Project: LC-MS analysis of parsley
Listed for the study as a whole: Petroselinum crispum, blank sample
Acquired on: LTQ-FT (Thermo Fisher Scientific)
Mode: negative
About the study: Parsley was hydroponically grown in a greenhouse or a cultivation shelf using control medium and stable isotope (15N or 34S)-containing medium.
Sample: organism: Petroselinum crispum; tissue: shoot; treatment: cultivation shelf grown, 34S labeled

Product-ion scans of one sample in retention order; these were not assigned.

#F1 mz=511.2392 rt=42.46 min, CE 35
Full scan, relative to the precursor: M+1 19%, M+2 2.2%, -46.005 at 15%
162.1819[12]
174.9143[45]
175.9988[18]
217.9602[15]
327.1753[17]
332.3497[19]
335.3268[36]
336.3954[69]
349.9697[32]
399.4115[20]
404.2366[10]
421.0486[11]
431.1307[15]
432.4498[49]
451.1444[41]
452.2322[44]
466.3077[47]
468.5096[17]
480.3456[15]
483.8542[12]
493.3890[25]
494.3022[100]

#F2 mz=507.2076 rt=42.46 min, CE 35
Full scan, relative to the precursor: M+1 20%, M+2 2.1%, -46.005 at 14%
461.3202[62]
462.3162[100]
464.2165[3]
489.4809[2]
490.2489[1]

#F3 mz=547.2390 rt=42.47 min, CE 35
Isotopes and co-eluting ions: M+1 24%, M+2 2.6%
160.9586[35]
174.9594[54]
208.9105[20]
320.0524[8]
328.9916[8]
371.1608[82]
372.3548[50]
412.4468[17]
423.3856[12]
429.3217[28]
430.3265[10]
467.2982[18]
468.3809[18]
485.2004[20]
486.2093[13]
487.2280[48]
488.4238[100]
504.3881[10]
511.2731[35]
512.3670[22]
529.3623[85]
530.3917[95]

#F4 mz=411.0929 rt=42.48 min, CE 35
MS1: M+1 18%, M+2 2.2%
141.1632[5]
152.9608[7]
188.9945[11]
198.2014[12]
207.0583[50]
217.0639[4]
243.1714[100]
247.1913[4]
259.2593[13]
275.3166[5]
293.1969[38]
309.2198[5]
315.0302[4]
331.0214[8]
335.3288[4]
351.2374[13]
366.9759[43]
368.0397[14]
379.1553[7]
391.3736[7]
392.4232[9]
393.4004[6]

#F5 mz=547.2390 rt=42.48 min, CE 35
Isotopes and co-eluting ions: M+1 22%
157.0164[9]
158.9744[8]
160.9684[13]
174.9982[25]
209.2381[21]
210.1331[7]
337.3129[7]
354.3566[12]
371.3210[100]
372.3102[44]
429.2833[21]
430.3210[19]
442.3904[7]
467.3753[23]
468.3237[21]
485.1740[7]
486.3430[13]
487.3373[69]
488.4189[55]
511.4200[10]
529.3626[79]
530.3123[53]

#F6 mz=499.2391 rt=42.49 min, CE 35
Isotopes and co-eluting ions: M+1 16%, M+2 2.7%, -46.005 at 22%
326.2648[1]
334.3440[2]
367.8055[2]
371.0667[1]
399.2195[2]
413.3772[23]
417.3951[1]
426.9961[2]
437.3688[1]
451.2300[2]
453.3905[100]
455.2839[59]
457.3766[1]
461.3505[21]
463.3047[8]
469.0199[1]
481.2224[5]

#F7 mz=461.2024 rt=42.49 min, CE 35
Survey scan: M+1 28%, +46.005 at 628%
131.0618[1]
143.0632[3]
148.9615[13]
160.9974[12]
178.9352[2]
191.0050[9]
233.0263[13]
235.1401[27]
250.9481[1]
293.1085[24]
299.1411[3]
311.1984[1]
329.2314[69]
367.1673[100]
379.6616[1]
415.3778[5]
442.7831[4]
443.4583[3]

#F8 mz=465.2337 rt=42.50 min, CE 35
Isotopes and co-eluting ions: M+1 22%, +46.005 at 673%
160.9989[8]
233.1221[2]
285.0941[2]
293.0299[1]
333.2813[100]

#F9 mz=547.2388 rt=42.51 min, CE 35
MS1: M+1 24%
161.0566[13]
174.8958[45]
209.1320[19]
371.2330[94]
372.3198[34]
415.3318[8]
429.3221[34]
430.4449[21]
441.4547[12]
442.4193[9]
467.3766[26]
468.3682[15]
471.4394[6]
485.2637[9]
486.1624[15]
487.2308[100]
488.3529[32]
503.2741[7]
511.3425[7]
512.2769[9]
529.2818[79]
530.2972[47]

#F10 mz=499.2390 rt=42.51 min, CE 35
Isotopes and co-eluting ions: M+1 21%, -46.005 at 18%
399.2339[6]
413.2293[8]
453.3200[100]
455.2513[21]
461.3344[8]
462.2845[2]
463.3711[2]

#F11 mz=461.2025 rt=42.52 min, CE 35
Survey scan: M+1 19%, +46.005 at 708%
130.9632[2]
142.9756[2]
145.1141[2]
148.8497[9]
159.1221[2]
161.0031[12]
191.0629[8]
233.0152[10]
235.0445[28]
293.1415[23]
299.2281[1]
329.1481[39]
367.2268[100]
415.2053[6]
443.3624[3]

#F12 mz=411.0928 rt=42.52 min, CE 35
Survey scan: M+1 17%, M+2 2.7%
140.8935[5]
191.9491[9]
194.9732[8]
207.1243[44]
231.1448[6]
242.8670[100]
307.2086[3]
337.2280[9]
343.0085[7]
348.3007[2]
353.2422[18]
366.1812[8]
367.0990[54]
368.3925[4]
369.0283[7]
379.4319[6]
381.3149[16]
392.6729[10]

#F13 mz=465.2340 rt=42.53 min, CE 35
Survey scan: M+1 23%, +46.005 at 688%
158.9184[1]
160.9582[6]
233.2231[2]
293.1107[2]
333.1995[100]

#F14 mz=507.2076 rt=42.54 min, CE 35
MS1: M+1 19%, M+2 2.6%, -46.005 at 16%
461.2955[100]

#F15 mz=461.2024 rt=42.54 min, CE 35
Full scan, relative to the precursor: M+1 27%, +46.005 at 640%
131.1388[1]
143.0124[1]
148.9380[14]
158.9846[2]
161.0251[14]
191.0595[7]
220.2684[2]
220.9503[2]
233.1202[12]
235.1292[27]
250.9338[2]
275.0684[1]
293.1613[19]
329.1862[58]
367.1676[100]
414.3211[1]
415.3361[6]
443.3699[5]

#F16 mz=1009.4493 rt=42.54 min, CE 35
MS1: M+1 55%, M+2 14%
539.5164[9]
577.3788[17]
597.3099[31]
600.0784[17]
609.1104[14]
621.5994[19]
766.0669[9]
832.3131[19]
846.4143[12]
865.6395[24]
869.3986[10]
905.1995[8]
923.6439[9]
931.6680[14]
955.0752[21]
963.4174[27]
964.4465[59]
965.3492[100]
969.5625[21]
974.1262[16]
983.2385[13]
991.5045[87]

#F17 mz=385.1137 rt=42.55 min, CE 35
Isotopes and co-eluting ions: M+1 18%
249.1045[8]
267.0652[100]

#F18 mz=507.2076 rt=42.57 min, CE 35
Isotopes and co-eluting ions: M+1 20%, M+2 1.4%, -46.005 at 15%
461.2902[100]

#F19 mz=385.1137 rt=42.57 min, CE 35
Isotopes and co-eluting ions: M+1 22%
249.1018[8]
267.0978[100]

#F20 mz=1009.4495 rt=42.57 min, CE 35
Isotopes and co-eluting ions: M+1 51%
383.0473[8]
405.1317[9]
547.5173[11]
563.0516[9]
577.5736[21]
609.3479[19]
636.1418[10]
641.2253[41]
747.4246[15]
760.0555[10]
832.0682[16]
862.1384[9]
864.3142[20]
929.7997[11]
948.8818[9]
955.1694[9]
960.7335[8]
961.4014[10]
964.6825[17]
965.4133[100]
990.1296[26]
991.5764[38]

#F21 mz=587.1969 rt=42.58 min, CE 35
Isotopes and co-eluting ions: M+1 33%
173.0577[10]
197.1376[1]
245.1214[1]
293.2822[2]
299.1135[1]
413.1846[58]
431.2758[100]
449.2217[21]
569.3659[4]

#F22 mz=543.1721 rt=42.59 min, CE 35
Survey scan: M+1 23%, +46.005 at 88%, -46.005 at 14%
176.0243[6]
191.0966[12]
200.9576[2]
202.1535[2]
203.1394[2]
217.0540[4]
235.0950[100]
259.0471[2]
379.2023[17]
397.2566[11]
511.5668[1]

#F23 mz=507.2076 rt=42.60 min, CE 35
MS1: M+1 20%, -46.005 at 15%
461.2421[100]

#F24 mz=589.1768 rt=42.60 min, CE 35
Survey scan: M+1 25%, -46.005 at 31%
173.1438[11]
174.0894[8]
251.1269[3]
301.0870[12]
337.1063[2]
389.0543[2]
413.2503[32]
414.2111[61]
415.2543[11]
431.1551[38]
432.2161[100]
433.2042[24]
449.2275[7]
450.2961[27]
451.5208[3]
456.3991[2]
527.3681[3]
529.2549[3]
540.3307[2]
545.4034[5]
570.4079[7]
571.3407[10]

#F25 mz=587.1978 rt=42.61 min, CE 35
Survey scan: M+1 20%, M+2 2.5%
173.0689[11]
197.1806[2]
245.0312[1]
293.0829[1]
299.2425[2]
305.1039[1]
347.3681[1]
413.2507[50]
431.2479[100]
449.3361[26]
543.3469[1]
569.3927[3]

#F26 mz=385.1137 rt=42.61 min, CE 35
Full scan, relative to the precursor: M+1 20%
249.1531[8]
267.0799[100]

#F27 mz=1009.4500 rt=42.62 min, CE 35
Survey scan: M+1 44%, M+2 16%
431.2419[21]
507.4633[17]
512.4791[16]
542.4249[11]
575.3557[15]
588.4526[17]
597.1235[18]
663.4028[12]
673.3811[10]
797.6176[11]
805.4673[17]
833.5370[12]
834.8585[13]
879.3094[11]
886.5951[19]
920.4308[14]
923.4865[12]
964.1650[16]
965.3127[71]
987.8428[19]
990.1979[12]
991.4022[100]

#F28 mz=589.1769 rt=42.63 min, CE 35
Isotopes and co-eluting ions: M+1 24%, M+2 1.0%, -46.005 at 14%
173.1415[19]
174.1737[6]
251.1747[2]
301.2202[15]
306.1749[2]
389.3705[4]
413.2336[21]
414.2767[54]
415.3138[16]
431.2813[52]
432.1719[100]
433.1777[34]
449.1920[8]
450.2615[21]
451.2414[7]
529.2961[3]
544.6546[4]
545.3379[12]
553.6188[2]
569.5013[3]
570.3381[7]
571.3858[23]

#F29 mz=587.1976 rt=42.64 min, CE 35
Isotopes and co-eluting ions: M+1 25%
173.0222[13]
215.0306[1]
293.0964[1]
299.1511[1]
305.3164[2]
347.0820[1]
413.1947[50]
431.2498[100]
449.2497[14]
557.3995[1]
569.3473[5]

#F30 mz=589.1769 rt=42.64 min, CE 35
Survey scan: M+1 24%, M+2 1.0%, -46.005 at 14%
173.1888[15]
193.0711[9]
251.2335[12]
301.1920[40]
302.2925[11]
337.3085[10]
389.2528[12]
413.2365[29]
414.2364[14]
415.1836[61]
431.1571[27]
432.2183[45]
433.2083[100]
434.3617[19]
449.3373[8]
450.1127[8]
451.2612[27]
531.2880[12]
545.2169[18]
546.3594[9]
571.1984[40]
572.4185[12]

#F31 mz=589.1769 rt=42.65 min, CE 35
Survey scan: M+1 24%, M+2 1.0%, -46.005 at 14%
174.9552[3]
303.0967[2]
335.2751[3]
337.3536[5]
383.2479[15]
402.3089[2]
415.2853[14]
416.2952[2]
417.2178[2]
428.9397[5]
432.9229[6]
433.9985[6]
435.1154[3]
461.3494[3]
507.4280[9]
509.4280[2]
526.3065[3]
530.8625[8]
531.5460[15]
545.1003[11]
547.2769[100]
573.3990[35]

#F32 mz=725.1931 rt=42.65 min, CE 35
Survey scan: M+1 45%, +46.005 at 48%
269.1613[13]
431.1864[8]
432.2051[1]
545.2477[100]
563.2942[18]
605.3411[2]
647.3333[1]
665.5294[2]
677.2978[2]
688.3535[1]
689.3105[3]
695.4511[4]
707.2826[14]

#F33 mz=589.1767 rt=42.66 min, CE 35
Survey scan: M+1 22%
173.1326[14]
173.9875[9]
239.0110[3]
301.2038[29]
306.1511[3]
337.2782[3]
371.3004[5]
389.1947[3]
413.1916[34]
414.1755[62]
415.2837[28]
431.2085[53]
432.2141[100]
433.1979[40]
449.3730[7]
450.3389[26]
451.1363[5]
545.2471[16]
559.2410[3]
567.3726[3]
570.2303[5]
571.3558[14]

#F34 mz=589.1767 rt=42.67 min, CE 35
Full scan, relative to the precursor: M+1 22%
173.1944[14]
174.0376[9]
193.0774[12]
251.1781[12]
301.2363[56]
337.2365[13]
371.1597[8]
389.2226[13]
413.1958[19]
414.2018[31]
415.1937[53]
416.2109[8]
431.0842[25]
432.2350[47]
433.1819[100]
434.3223[13]
450.4106[8]
451.3126[32]
545.2660[19]
546.4459[11]
571.3395[33]
572.3782[16]

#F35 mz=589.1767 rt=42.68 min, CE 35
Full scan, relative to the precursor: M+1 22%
172.9932[16]
174.9730[13]
301.1740[21]
302.0183[22]
337.2318[11]
414.1997[16]
415.3416[45]
416.2672[28]
428.3729[12]
434.1966[34]
452.2625[15]
473.5366[29]
504.3893[12]
511.4144[24]
531.4448[49]
545.2590[14]
546.6749[12]
547.4532[37]
555.2619[25]
561.0889[13]
572.3412[46]
573.3257[100]

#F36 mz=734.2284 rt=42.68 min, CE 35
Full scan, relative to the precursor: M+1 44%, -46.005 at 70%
269.1960[36]
271.2146[38]
319.2827[13]
448.3545[12]
486.2881[17]
507.2728[33]
533.2481[18]
563.3250[14]
564.2142[55]
565.2022[36]
570.8770[15]
591.5527[12]
606.3991[22]
607.3896[37]
643.7599[20]
688.2916[20]
689.3960[35]
690.4000[100]
696.9835[12]
711.7772[19]
715.3134[46]
716.3920[21]

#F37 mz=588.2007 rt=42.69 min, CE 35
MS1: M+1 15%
173.0852[13]
197.0462[2]
215.1378[1]
245.1561[1]
293.1990[2]
299.1999[2]
305.2819[1]
413.1934[56]
414.2658[16]
431.2238[100]
432.1790[30]
449.2285[20]
450.3094[6]
569.3702[3]
570.3265[1]

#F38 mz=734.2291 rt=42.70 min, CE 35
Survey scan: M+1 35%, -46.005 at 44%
269.2520[78]
431.5088[30]
463.0561[23]
464.2833[35]
539.4089[22]
563.6337[46]
564.4430[95]
565.2587[84]
572.2112[23]
587.0035[21]
605.3188[22]
614.4067[22]
629.7438[24]
648.6222[35]
671.6418[35]
688.7222[24]
689.4706[33]
690.5022[100]
697.4257[21]
702.3832[20]
715.2333[52]
716.4092[55]

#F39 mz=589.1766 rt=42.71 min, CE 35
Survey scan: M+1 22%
173.0449[20]
251.1910[7]
257.1883[7]
301.1435[93]
302.1586[11]
336.9910[7]
389.0273[21]
413.1844[28]
414.2285[22]
415.2142[64]
416.0757[9]
431.2371[20]
432.2053[32]
433.2571[100]
434.2461[12]
450.1741[9]
451.2764[27]
529.4059[6]
545.2713[28]
546.1937[7]
571.3687[40]
572.3903[15]

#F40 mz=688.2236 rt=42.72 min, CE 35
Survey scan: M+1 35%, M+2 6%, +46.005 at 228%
269.1266[80]
311.1716[5]
413.1846[1]
431.1545[2]
443.3000[7]
538.2962[3]
545.2872[32]
556.3423[39]
563.2617[100]
605.3230[15]

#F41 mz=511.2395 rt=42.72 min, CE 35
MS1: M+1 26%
161.0272[3]
174.9551[3]
176.9731[3]
333.2358[3]
335.3452[9]
349.3010[3]
365.1790[1]
366.2139[3]
393.2532[2]
423.3752[1]
431.3539[5]
449.2036[1]
451.3970[4]
462.2238[1]
463.2213[2]
464.2744[13]
465.3571[100]
466.9157[3]
475.4944[2]
482.3002[1]
492.4927[5]
493.3043[13]

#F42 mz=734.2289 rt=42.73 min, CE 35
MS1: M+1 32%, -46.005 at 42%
269.1794[18]
270.1007[23]
463.1954[11]
509.3779[11]
539.2011[11]
560.2822[12]
561.0615[11]
564.2354[40]
565.2686[30]
572.3608[18]
602.2754[11]
606.2623[42]
607.3759[11]
629.5419[10]
649.2872[11]
672.2299[11]
674.2591[11]
688.3817[9]
689.4595[100]
690.5334[23]
715.5812[22]
716.3911[35]

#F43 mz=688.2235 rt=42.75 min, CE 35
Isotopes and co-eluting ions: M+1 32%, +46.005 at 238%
268.0086[1]
269.1466[73]
311.0917[4]
431.2609[3]
443.3034[9]
473.2362[1]
538.3957[3]
545.2529[23]
556.2972[39]
563.2529[100]
605.3100[12]
642.1783[2]

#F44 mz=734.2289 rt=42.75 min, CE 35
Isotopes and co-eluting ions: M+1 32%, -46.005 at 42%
272.2925[15]
401.1072[14]
539.5473[15]
559.5499[36]
560.3085[17]
565.3231[23]
572.4783[14]
573.4507[25]
578.2471[16]
579.4370[20]
581.1152[24]
616.9318[16]
633.3624[14]
643.4302[23]
655.4891[19]
659.5696[14]
675.3682[13]
691.4863[100]
699.5092[17]
703.6188[20]
716.2526[33]
717.3972[59]

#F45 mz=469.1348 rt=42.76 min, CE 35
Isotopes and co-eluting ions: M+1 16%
160.9984[9]
163.0439[1]
203.0872[1]
325.1238[100]
367.1422[9]
381.2253[2]
385.2447[1]
406.8798[1]
423.2944[3]
425.2858[3]

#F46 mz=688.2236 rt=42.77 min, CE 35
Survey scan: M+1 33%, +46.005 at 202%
269.0589[71]
311.1540[6]
431.2365[5]
443.2526[11]
473.3093[1]
538.3320[3]
545.3087[19]
556.2726[44]
563.2664[100]
605.2668[14]
642.2178[1]
643.4614[1]

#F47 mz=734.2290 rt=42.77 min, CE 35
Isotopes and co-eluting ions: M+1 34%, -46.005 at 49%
270.2355[17]
271.1282[15]
423.1996[19]
517.0693[15]
539.4814[26]
557.2573[19]
565.2298[17]
580.2321[22]
601.2952[16]
607.3802[25]
608.0067[22]
610.7593[31]
623.4047[36]
641.5021[23]
674.4543[19]
687.3824[15]
690.2885[50]
691.3017[89]
691.9028[25]
698.3224[26]
716.4501[100]
717.3653[74]

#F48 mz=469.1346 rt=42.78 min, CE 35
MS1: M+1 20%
161.0742[7]
163.0114[3]
305.1594[4]
325.1490[100]
367.1288[10]
381.3487[2]
385.2839[2]
407.3023[2]
423.1967[5]
425.0899[2]

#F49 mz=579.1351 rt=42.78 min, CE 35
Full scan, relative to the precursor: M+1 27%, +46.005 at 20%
284.1701[10]
285.0925[100]
286.1940[2]
309.0544[3]
327.1168[8]
357.1479[4]
429.1207[2]
447.2034[82]
448.3295[2]
459.1090[4]
561.2687[3]

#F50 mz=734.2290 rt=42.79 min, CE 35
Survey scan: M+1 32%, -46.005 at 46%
269.2444[38]
417.3552[31]
547.4133[30]
555.1870[25]
557.5809[22]
559.4084[30]
565.3405[42]
568.1719[31]
573.1887[71]
617.6835[27]
637.3978[23]
651.5888[32]
655.4495[61]
673.1130[30]
674.4791[47]
690.4413[68]
691.3039[89]
698.7222[79]
699.6391[21]
703.3821[33]
716.2025[54]
717.3087[100]

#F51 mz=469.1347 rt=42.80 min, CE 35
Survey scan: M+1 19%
142.8461[1]
161.0206[4]
162.9691[2]
203.0141[1]
305.1879[3]
325.2061[100]
367.1661[11]
381.2793[3]
407.2458[2]
423.0042[1]
424.8146[1]
425.4704[2]

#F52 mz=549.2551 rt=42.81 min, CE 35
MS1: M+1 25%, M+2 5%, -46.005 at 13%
160.9623[5]
191.8796[3]
221.1808[6]
309.2720[6]
311.3214[4]
313.2590[3]
355.3808[5]
357.1663[5]
373.3870[100]
387.4565[4]
397.2972[5]
413.3652[8]
427.1571[5]
430.8925[8]
469.3533[5]
477.1816[6]
487.3891[94]
489.3506[48]
503.2963[31]
505.4320[44]
519.1127[3]
531.4440[85]

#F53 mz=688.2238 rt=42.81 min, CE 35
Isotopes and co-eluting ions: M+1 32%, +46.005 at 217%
269.0680[73]
270.1569[13]
311.1994[6]
312.2068[1]
431.2376[2]
443.2209[7]
444.2440[2]
538.2883[3]
539.2941[1]
545.2160[22]
546.2847[6]
556.3134[38]
557.3417[13]
563.2934[100]
564.3709[30]
605.3120[13]
606.2709[4]

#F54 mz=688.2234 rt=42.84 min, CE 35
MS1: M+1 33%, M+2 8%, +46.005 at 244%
269.0704[89]
270.0722[18]
283.1282[1]
311.2267[7]
312.2069[1]
431.3035[2]
432.2842[1]
443.2128[11]
444.2466[3]
538.3890[3]
539.3405[2]
545.2850[17]
546.2643[7]
556.3095[42]
557.4355[15]
563.3054[100]
564.3497[41]
605.2756[13]
606.2681[6]
645.4888[1]

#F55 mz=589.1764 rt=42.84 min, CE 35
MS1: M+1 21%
173.0574[9]
301.1856[40]
302.2573[26]
379.3682[13]
383.2917[19]
390.4116[14]
414.0981[12]
415.3315[57]
416.0590[10]
431.7545[9]
434.3957[13]
435.2288[10]
473.4404[9]
480.3163[8]
511.4438[10]
531.3086[27]
545.2223[30]
546.2031[22]
547.3850[40]
560.3937[10]
572.0200[43]
573.3530[100]

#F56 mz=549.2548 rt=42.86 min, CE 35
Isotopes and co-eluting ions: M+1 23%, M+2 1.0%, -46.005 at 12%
156.9579[4]
168.0412[5]
174.8592[8]
331.3298[7]
343.1445[6]
355.1115[21]
369.3799[5]
372.4341[5]
373.3964[94]
387.0919[10]
399.2974[7]
413.2540[6]
414.7309[11]
431.4037[8]
445.4144[7]
487.4014[100]
489.3111[53]
503.3935[30]
505.3914[67]
507.4691[47]
513.1495[15]
531.3298[90]

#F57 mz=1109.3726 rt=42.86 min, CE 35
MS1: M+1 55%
477.2216[16]
579.6342[44]
679.3763[82]
790.6189[48]
799.2828[26]
933.5104[44]
947.7211[9]
1022.3298[38]
1059.3989[17]
1061.5170[12]
1065.8711[100]
1090.8621[49]

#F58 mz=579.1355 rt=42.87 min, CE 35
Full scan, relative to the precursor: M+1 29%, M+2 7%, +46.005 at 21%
284.3572[15]
285.0862[100]
286.1393[2]
309.1312[4]
327.0887[6]
357.2766[3]
429.3425[3]
447.1773[90]
448.3250[2]
459.3072[3]
561.2247[4]

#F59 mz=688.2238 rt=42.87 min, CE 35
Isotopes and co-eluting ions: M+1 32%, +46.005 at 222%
269.0731[81]
270.1593[18]
283.0966[1]
311.0688[5]
312.2485[2]
431.1792[3]
432.2513[1]
443.2275[10]
444.2388[3]
538.3330[3]
545.2145[19]
546.3077[9]
556.3336[35]
557.3337[17]
563.2562[100]
564.2994[35]
605.3139[11]
606.3484[5]
645.2857[3]

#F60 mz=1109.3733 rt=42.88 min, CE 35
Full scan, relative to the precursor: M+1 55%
468.5206[38]
493.3340[16]
501.2805[55]
581.6489[28]
766.6010[90]
890.5659[80]
891.7225[56]
964.5409[69]
1065.6919[82]
1090.5879[100]

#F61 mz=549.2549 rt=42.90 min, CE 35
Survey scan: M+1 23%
165.1263[3]
273.2837[7]
332.2585[2]
340.3149[2]
381.4188[6]
399.2327[4]
419.2214[8]
432.1920[4]
454.1095[2]
488.1940[7]
489.3932[4]
490.1891[13]
490.9878[14]
504.1345[100]
506.5023[11]
507.5963[10]
508.3738[2]
518.1920[6]
520.4550[3]
532.1409[10]
532.9628[2]
535.2549[2]

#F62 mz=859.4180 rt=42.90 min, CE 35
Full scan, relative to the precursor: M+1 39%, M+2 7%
359.2963[4]
503.4453[5]
520.4197[2]
521.4927[17]
522.5727[1]
665.5169[5]
667.5466[2]
679.4295[2]
681.4943[9]
682.5878[5]
683.4612[36]
725.5699[2]
778.7418[2]
779.4910[3]
797.5357[3]
799.4374[3]
815.4533[3]
823.3629[3]
828.4287[1]
829.7014[4]
840.5474[21]
841.5652[100]

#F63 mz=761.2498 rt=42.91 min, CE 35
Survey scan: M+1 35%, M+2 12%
285.1417[2]
399.1554[28]
417.3193[7]
523.2081[5]
535.3950[1]
553.0533[7]
555.2751[11]
581.2849[12]
599.3027[100]
600.4249[1]
717.3489[1]
742.7436[1]
743.4475[7]
